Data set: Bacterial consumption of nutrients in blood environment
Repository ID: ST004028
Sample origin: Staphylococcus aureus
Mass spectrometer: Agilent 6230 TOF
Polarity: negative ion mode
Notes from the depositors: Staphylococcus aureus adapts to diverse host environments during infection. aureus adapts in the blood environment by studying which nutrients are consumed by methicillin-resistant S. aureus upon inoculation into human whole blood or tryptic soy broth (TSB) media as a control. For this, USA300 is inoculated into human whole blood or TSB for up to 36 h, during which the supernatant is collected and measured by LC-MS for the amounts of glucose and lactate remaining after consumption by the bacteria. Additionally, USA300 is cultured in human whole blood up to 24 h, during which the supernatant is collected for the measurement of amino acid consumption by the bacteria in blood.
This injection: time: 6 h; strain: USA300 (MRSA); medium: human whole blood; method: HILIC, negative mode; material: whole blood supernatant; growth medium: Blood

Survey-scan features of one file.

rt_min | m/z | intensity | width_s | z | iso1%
0.20 | 1021.607 | 1.1e4 | 8 | - | -
0.27 | 196.926 | 7.5e3 | 9 | - | -
0.27 | 295.124 | 7.1e3 | 20 | - | -
0.27 | 190.020 | 6.0e3 | 14 | - | -
0.32 | 301.072 | 6.5e3 | 9 | - | -
0.33 | 238.892 | 9.4e3 | 12 | - | -
0.33 | 314.045 | 6.0e3 | 6 | - | -
0.35 | 84.004 | 6.4e3 | 27 | - | -
0.38 | 283.129 | 8.6e3 | 4 | - | -
0.38 | 460.326 | 6.7e3 | 20 | - | -
0.42 | 370.127 | 6.0e3 | 19 | - | -
0.42 | 253.831 | 5.9e3 | 10 | - | -
0.43 | 133.947 | 2.2e4 | 37 | - | -
0.43 | 282.972 | 8.6e3 | 23 | - | -
0.43 | 328.183 | 8.4e3 | 38 | - | -
0.43 | 214.008 | 6.7e3 | 5 | - | -
0.43 | 242.095 | 6.4e3 | 13 | - | -
0.43 | 118.930 | 6.2e3 | 19 | - | -
0.45 | 213.956 | 8.0e3 | 17 | - | -
0.47 | 204.977 | 9.9e3 | 13 | - | -
0.47 | 283.133 | 7.8e3 | 8 | - | -
0.48 | 264.936 | 1.3e4 | 7 | - | -
0.50 | 214.922 | 1.1e4 | 18 | - | -
0.52 | 400.938 | 8.9e3 | 16 | - | -
0.53 | 215.023 | 8.9e3 | 25 | - | -
0.53 | 295.131 | 8.7e3 | 7 | - | -
0.53 | 224.821 | 7.6e3 | 17 | - | -
0.55 | 201.043 | 8.3e3 | 21 | - | -
0.57 | 1037.988 | 9.6e3 | 42 | - | -
0.57 | 175.045 | 9.5e3 | 18 | - | -
0.57 | 309.990 | 7.3e3 | 12 | - | -
0.57 | 214.009 | 6.7e3 | 13 | - | -
0.58 | 111.858 | 9.2e3 | 10 | - | -
0.60 | 171.060 | 7.2e3 | 37 | - | -
0.62 | 251.082 | 7.1e3 | 13 | - | -
0.63 | 176.964 | 7.9e3 | 30 | - | -
0.63 | 253.829 | 6.7e3 | 17 | - | -
0.63 | 485.133 | 6.5e3 | 23 | - | -
0.65 | 196.931 | 7.4e3 | 14 | - | -
0.65 | 118.927 | 6.8e3 | 11 | - | -
